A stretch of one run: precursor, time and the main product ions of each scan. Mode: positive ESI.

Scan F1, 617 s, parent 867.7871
- large [15-100%]: 88.0773; 88.1131
- small [0-15%]: 59.0673; 89.0809; 524.4655; 551.4929; 552.5203; 579.5174; 586.4814

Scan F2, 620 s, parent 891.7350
- large [15-100%]: 59.0644; 60.0685; 551.5142; 577.5049; 874.7642

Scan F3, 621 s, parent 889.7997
- large [15-100%]: 575.5029; 577.5182; 601.5206; 889.7888
- small [0-15%]: 59.0644; 339.2885; 573.4881; 590.5201; 591.5161; 591.5380; 592.5200; 592.5721; 603.5286; 603.5468; 614.5969; 788.6124; 857.7554; 871.8549

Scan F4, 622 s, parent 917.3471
- large [15-100%]: 612.8849; 613.8918; 917.3444
- small [0-15%]: 611.8801; 614.8947

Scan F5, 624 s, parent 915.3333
- large [15-100%]: 610.8729; 611.8779; 612.8847; 915.3339
- small [0-15%]: 593.5469; 608.8788; 609.8668; 613.8889; 614.8986; 896.8673

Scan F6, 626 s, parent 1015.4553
- large [15-100%]: 102.1304; 116.1453; 369.3566
- small [0-15%]: 100.1162; 130.1578

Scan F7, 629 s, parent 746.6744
- large [15-100%]: 100.1128; 184.0732; 369.3477; 605.5449
- small [0-15%]: 74.0979; 184.0863

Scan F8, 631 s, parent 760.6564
- large [15-100%]: 88.0776; 184.0726; 760.6639
- small [0-15%]: 70.0717; 88.1123; 185.0796

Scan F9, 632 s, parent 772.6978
- large [15-100%]: 100.1133; 772.6988
- small [0-15%]: 83.0876; 184.0737; 343.1856; 344.2016

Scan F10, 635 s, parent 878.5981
- large [15-100%]: 576.5075; 577.5159; 578.5209; 579.5273; 580.5372; 581.5391; 603.5343; 604.5382; 605.5417
- small [0-15%]: 265.2547; 266.2537; 575.5016; 606.5518; 607.5620; 861.7841

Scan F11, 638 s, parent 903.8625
- large [15-100%]: 601.5188; 602.5226; 603.5347; 604.5374; 605.5508; 606.5533; 886.7941
- small [0-15%]: 263.2372; 265.2531; 339.2901; 576.5075; 577.5194; 578.5213; 580.5354; 608.5690; 629.5499; 630.5541; 868.7850

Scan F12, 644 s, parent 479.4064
- large [15-100%]: 88.0747; 88.1120; 89.1161
- small [0-15%]: 102.1301; 338.2881

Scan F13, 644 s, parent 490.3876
- large [15-100%]: 100.1136; 490.3865
- small [0-15%]: 83.0839; 88.1167; 102.1287

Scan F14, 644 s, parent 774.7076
- large [15-100%]: 100.1129; 774.7142
- small [0-15%]: 73.8838; 83.0833; 184.0748; 345.1958; 345.2141; 346.2127; 369.3553

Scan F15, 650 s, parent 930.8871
- large [15-100%]: 601.5192; 603.5347; 629.5508; 631.5660; 633.5822; 913.8221
- small [0-15%]: 263.2371; 265.2525; 573.4903; 575.5045; 577.5201; 605.5500; 607.5652; 635.5997; 657.5792; 659.5967; 895.8091

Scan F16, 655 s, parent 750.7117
- large [15-100%]: 100.1134; 750.7104
- small [0-15%]: 55.0597; 83.0873; 88.1128; 321.2120; 322.2137; 361.2665; 364.2578; 369.3564; 370.3545; 381.2324; 382.2318

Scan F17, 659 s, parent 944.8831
- large [15-100%]: 575.5033; 601.5185; 603.5345; 645.5817; 647.5953; 671.5956
- small [0-15%]: 573.4880; 577.5162; 587.5058; 631.5640; 643.5657; 644.5737; 649.6116; 659.6023; 673.6153; 886.7917; 926.9237; 927.8420

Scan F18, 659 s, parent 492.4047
- large [15-100%]: 102.1290; 492.4052
- small [0-15%]: 60.0825; 100.1134; 101.1138; 251.0406; 251.0507; 307.1155; 325.2088; 363.1724; 369.0086; 397.0717; 411.1088; 419.2358; 475.1759; 475.2899; 475.3056

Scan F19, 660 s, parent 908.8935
- large [15-100%]: 579.5308; 605.5507; 606.5535; 607.5599; 608.5693; 609.5717; 635.5931
- small [0-15%]: 550.4888; 577.5172; 578.5220; 580.5422; 633.5814; 634.5864; 891.8237

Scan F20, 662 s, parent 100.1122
- large [15-100%]: 55.0577; 83.0878; 100.1144
- small [0-15%]: 53.0422

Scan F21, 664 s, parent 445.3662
- large [15-100%]: 149.1312; 341.0253; 385.3691; 427.3510; 445.3614
- small [0-15%]: 147.0709; 207.0235

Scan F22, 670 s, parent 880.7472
- large [15-100%]: 579.5313; 880.7415
- small [0-15%]: 184.0760; 490.3928; 551.5026; 577.5200; 578.5187; 580.5334; 581.5378; 593.5493; 593.5786; 599.5009; 606.5679; 607.5651; 623.5096; 624.4943; 761.5063

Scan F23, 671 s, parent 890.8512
- large [15-100%]: 591.5652; 593.5867; 617.5867; 890.8470
- small [0-15%]: 369.3560; 547.4759; 561.5240; 575.5092; 577.5097; 589.5533; 603.5348; 605.5514; 619.6041; 645.6187; 855.7342; 873.7937; 873.8221; 873.8545

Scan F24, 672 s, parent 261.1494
- large [15-100%]: 98.9775; 140.0056; 141.0042; 142.0306; 158.9931; 158.9979; 160.0333; 201.0582; 242.9662
- small [0-15%]: 99.9744; 99.9853; 100.1099; 159.0318; 160.0180; 163.1145; 201.0242; 219.0605; 219.1106

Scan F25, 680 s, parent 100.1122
- large [15-100%]: 55.0580; 83.0878; 100.1141
- small [0-15%]: 53.0424

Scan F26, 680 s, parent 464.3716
- large [15-100%]: 74.0984; 327.0455; 343.0140; 429.0704; 431.0871; 447.1169; 464.3697
- small [0-15%]: 88.1143; 381.1642; 422.2435

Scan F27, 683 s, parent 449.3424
- large [15-100%]: 59.0639; 59.0691; 100.1130; 241.0011; 379.9330; 381.1307; 413.9690; 449.3359
- small [0-15%]: 88.1141

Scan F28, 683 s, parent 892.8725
- large [15-100%]: 591.5701; 593.5829; 619.6021; 647.6362; 827.6577; 857.7083; 875.8388
- small [0-15%]: 323.0947; 549.4847; 563.5400; 575.3750; 577.5174; 605.5532; 612.6109; 621.6192; 675.6586; 834.5829; 875.7240

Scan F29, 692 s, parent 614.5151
- large [15-100%]: 100.1127; 614.5159
- small [0-15%]: 83.0873; 252.9819; 266.9985; 281.0161; 295.0287; 309.0503; 309.0811; 429.2278; 521.2641; 549.3234; 551.3122; 563.3438; 579.3743; 579.5341; 597.3878; 597.4625

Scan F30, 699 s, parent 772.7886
- large [15-100%]: 475.5226; 755.7654; 772.7928
- small [0-15%]: 83.0871; 100.1109; 111.1177; 125.1328; 184.0718; 279.2312; 298.2735; 375.4046; 419.3913; 461.4283; 492.5492; 517.4919; 531.5132; 571.6191; 643.6343

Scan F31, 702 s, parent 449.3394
- large [15-100%]: 59.0629; 449.3459
- small [0-15%]: 84.0840; 88.1148; 241.0236; 263.0122; 310.9894; 328.9566; 350.3468; 364.1964; 366.1870; 366.2163; 388.9973; 389.1824; 405.0305; 407.1951; 414.2846; 432.1170

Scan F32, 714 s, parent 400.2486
- large [15-100%]: 74.0985; 88.0769; 88.1134; 339.9753; 400.2494
- small [0-15%]: 80.9498; 100.1141; 128.9557; 220.9209; 271.1566; 279.9275; 383.2793

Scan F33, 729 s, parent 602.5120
- large [15-100%]: 88.0768; 88.1129; 537.2664; 555.2546
- small [0-15%]: 70.0681; 100.1134; 525.2183

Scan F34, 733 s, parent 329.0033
- large [15-100%]: 98.9847; 174.9920; 250.9978; 252.9976; 329.0056
- small [0-15%]: 80.9748; 128.9538; 176.9882

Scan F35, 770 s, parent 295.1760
- large [15-100%]: 128.9517; 199.0322; 201.0449; 212.1352; 216.8887; 234.8991; 253.1672; 276.8951
- small [0-15%]: 88.1134; 113.9524; 118.9725; 127.0854; 152.0434; 162.1022; 235.1770

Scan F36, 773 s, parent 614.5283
- large [15-100%]: 100.1130; 281.0161; 563.3461; 579.3766; 597.3829
- small [0-15%]: 55.0581; 83.0894; 252.9871; 267.0008; 295.0294; 309.0448; 309.0780; 459.0216; 521.2673; 549.3255; 551.3207; 579.5278; 597.4435

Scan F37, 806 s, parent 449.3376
- large [15-100%]: 59.0636; 449.3384
- small [0-15%]: 88.1127; 366.2051; 379.9292; 389.0105; 389.0258

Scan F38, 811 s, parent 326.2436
- large [15-100%]: 88.1137; 100.1116; 181.0151; 239.1526; 265.9553; 265.9914; 266.9801; 309.2238; 326.2441
- small [0-15%]: 84.0833; 88.0784; 102.1288; 107.9674; 127.0856; 223.9848; 225.0902; 225.1172; 239.1366

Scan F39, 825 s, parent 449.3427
- large [15-100%]: 59.0634; 449.3389
- small [0-15%]: 100.1143; 300.9935; 350.3434; 366.2040; 388.9550

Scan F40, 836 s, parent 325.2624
- large [15-100%]: 88.1138; 223.1074; 242.1867; 264.9857; 266.1837; 325.2628
- small [0-15%]: 84.0806; 100.1132; 105.0288; 139.0160; 208.1619; 220.9676; 221.0101; 222.9742; 224.1033; 256.9645; 283.1654

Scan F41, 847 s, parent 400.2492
- large [15-100%]: 88.0764; 88.1132; 339.9631; 400.2516
- small [0-15%]: 74.0981; 100.1119; 128.9541; 148.0356; 220.9141; 227.0233; 271.1519; 279.9339; 279.9476; 338.9739; 383.2821

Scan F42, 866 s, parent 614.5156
- large [15-100%]: 100.1124; 614.5156
- small [0-15%]: 83.0866; 252.9823; 267.0018; 281.0140; 295.0275; 309.0806; 429.2354; 521.2536; 549.3201; 549.3373; 551.2963; 563.3420; 579.3765; 597.3823; 597.4453; 597.4816

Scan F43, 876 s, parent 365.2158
- large [15-100%]: 244.8809; 244.9167; 263.0163; 304.9541; 320.9778; 365.2143
- small [0-15%]: 80.9491; 98.9754; 100.1128; 104.9913; 118.9733; 203.0430; 203.0567; 238.9727; 264.1726; 282.1466; 346.9039

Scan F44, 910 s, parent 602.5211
- large [15-100%]: 88.0771; 88.1138; 525.2209
- small [0-15%]: 100.1132; 537.2457; 555.2612

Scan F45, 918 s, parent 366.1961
- large [15-100%]: 88.1140; 201.0461; 279.0928; 366.1938
- small [0-15%]: 104.9933; 203.9558; 220.9734; 261.9621; 261.9964; 263.0160; 286.8904; 296.9057; 296.9241; 305.9855; 314.9370; 321.9716; 331.9514; 348.9781

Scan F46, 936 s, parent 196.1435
- large [15-100%]: 69.9620; 113.9506; 154.9779; 196.1443
- small [0-15%]: 54.9410; 71.9424; 73.0298; 112.0505; 154.0964

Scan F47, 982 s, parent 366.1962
- large [15-100%]: 88.1135; 279.0932; 305.9406; 366.2007
- small [0-15%]: 201.0477; 220.9724; 262.0026; 263.0231; 286.8932; 296.9232; 314.9163; 314.9388; 331.9526

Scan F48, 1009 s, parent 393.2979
- large [15-100%]: 149.0237; 150.0266; 151.0284; 297.9165; 393.2925
- small [0-15%]: 100.1118; 167.0313; 168.0363; 169.0377; 271.9432; 272.9412; 281.1622; 287.8968; 296.9142; 310.1695; 315.9297; 332.9537; 333.0235

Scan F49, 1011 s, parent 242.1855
- large [15-100%]: 121.9603; 159.1491; 180.9764; 181.9786; 199.9665; 242.1830
- small [0-15%]: 80.9476; 84.0828; 98.9762; 116.1416; 127.0871; 139.9664; 141.0711; 159.9673; 163.9680; 165.9792; 166.9847; 200.1409

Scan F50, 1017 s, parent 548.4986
- large [15-100%]: 107.0502; 149.0604; 167.0699; 419.3522; 475.4145; 548.5028
- small [0-15%]: 74.0990; 88.1126; 102.1281; 163.1118; 205.1215; 219.1773; 317.1086; 413.2706; 489.2504; 531.2648; 531.3998; 531.4828

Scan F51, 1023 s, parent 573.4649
- large [15-100%]: 59.0636; 513.1620; 573.4650
- small [0-15%]: 261.1049; 415.2687

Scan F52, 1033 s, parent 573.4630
- large [15-100%]: 59.0633; 573.4651
- small [0-15%]: 261.1092; 453.1782; 513.2281

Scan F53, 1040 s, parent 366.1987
- large [15-100%]: 88.1129; 201.0452; 279.0931; 366.2015
- small [0-15%]: 223.1038; 261.9168; 262.0048; 263.0193; 282.1935; 296.9100; 305.9400; 305.9949; 314.9211; 331.9483; 348.9892

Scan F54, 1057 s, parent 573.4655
- large [15-100%]: 59.0627; 573.4598

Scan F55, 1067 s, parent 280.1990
- large [15-100%]: 98.9768; 99.9792; 149.0228; 150.0269; 158.9961; 159.0328; 160.0013; 160.0360; 201.0460; 202.0499; 220.0589; 238.1537; 280.2021
- small [0-15%]: 197.0894; 210.1213; 220.0955; 221.1321; 238.1173

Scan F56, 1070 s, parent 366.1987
- large [15-100%]: 201.0489; 279.0951; 296.9106; 314.9233; 366.1982
- small [0-15%]: 88.1116; 127.0849; 164.9246; 185.9606; 254.9005; 280.9111; 286.8878; 303.9041; 331.9455; 331.9548; 331.9746; 348.9775; 348.9888

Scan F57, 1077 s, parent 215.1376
- large [15-100%]: 112.9252; 113.9511; 154.9353; 154.9749; 157.0940; 215.1361
- small [0-15%]: 69.9661; 98.9738

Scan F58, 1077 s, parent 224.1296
- large [15-100%]: 224.1259
- small [0-15%]: 79.0510; 88.1137; 121.0679; 138.9703; 141.1350

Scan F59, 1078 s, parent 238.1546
- large [15-100%]: 84.0790; 136.9193; 196.9146; 238.1529
- small [0-15%]: 56.9671; 88.1183; 98.9738; 155.0830; 196.1093; 196.9760

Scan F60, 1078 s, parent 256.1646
- large [15-100%]: 59.0479; 85.0434; 89.0599; 127.0837; 133.0857; 154.9813; 155.0478; 163.0773; 172.0792; 214.1495; 239.1287; 239.1477; 256.1618
- small [0-15%]: 113.9524; 136.9214; 239.1636

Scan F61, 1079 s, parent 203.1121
- large [15-100%]: 82.9985; 101.0077; 128.9534; 143.0162; 143.0335; 143.0540
- small [0-15%]: 59.0643; 98.0945; 101.9536; 111.0076; 203.1092

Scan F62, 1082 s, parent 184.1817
- large [15-100%]: 82.9997; 101.1116; 124.0254; 143.0586; 184.1839
- small [0-15%]: 101.0036; 101.0110; 143.0177; 143.0509

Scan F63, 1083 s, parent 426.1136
- large [15-100%]: 100.1111; 296.8768; 426.1153
- small [0-15%]: 236.9335; 261.9635

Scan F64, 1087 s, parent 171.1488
- large [15-100%]: 171.1478
- small [0-15%]: 84.0811; 89.0739; 129.1054

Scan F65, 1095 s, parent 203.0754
- large [15-100%]: 82.9992; 101.0070; 143.0548
- small [0-15%]: 83.9986; 101.9522; 101.9699; 102.9546; 111.0052; 120.9380; 128.9507; 143.0211; 161.9675; 162.0032; 162.0286; 174.1216

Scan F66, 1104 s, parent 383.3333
- large [15-100%]: 130.9316; 172.9785; 322.9881; 383.3322
- small [0-15%]: 112.9224; 174.9243; 180.9933; 190.9874; 216.9687; 218.9138; 218.9467; 234.9815; 236.9367; 256.9641; 278.9716; 322.9547; 325.2867; 339.0025

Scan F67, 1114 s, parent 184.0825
- large [15-100%]: 83.0001; 101.0068; 101.1055; 101.1137; 124.0238; 143.0537
- small [0-15%]: 59.0648; 84.0802; 143.0208

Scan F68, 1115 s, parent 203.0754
- large [15-100%]: 82.9999; 101.0082; 128.9547; 143.0188; 143.0542; 186.1142
- small [0-15%]: 101.9515; 102.9571; 161.9672; 161.9748; 162.0035

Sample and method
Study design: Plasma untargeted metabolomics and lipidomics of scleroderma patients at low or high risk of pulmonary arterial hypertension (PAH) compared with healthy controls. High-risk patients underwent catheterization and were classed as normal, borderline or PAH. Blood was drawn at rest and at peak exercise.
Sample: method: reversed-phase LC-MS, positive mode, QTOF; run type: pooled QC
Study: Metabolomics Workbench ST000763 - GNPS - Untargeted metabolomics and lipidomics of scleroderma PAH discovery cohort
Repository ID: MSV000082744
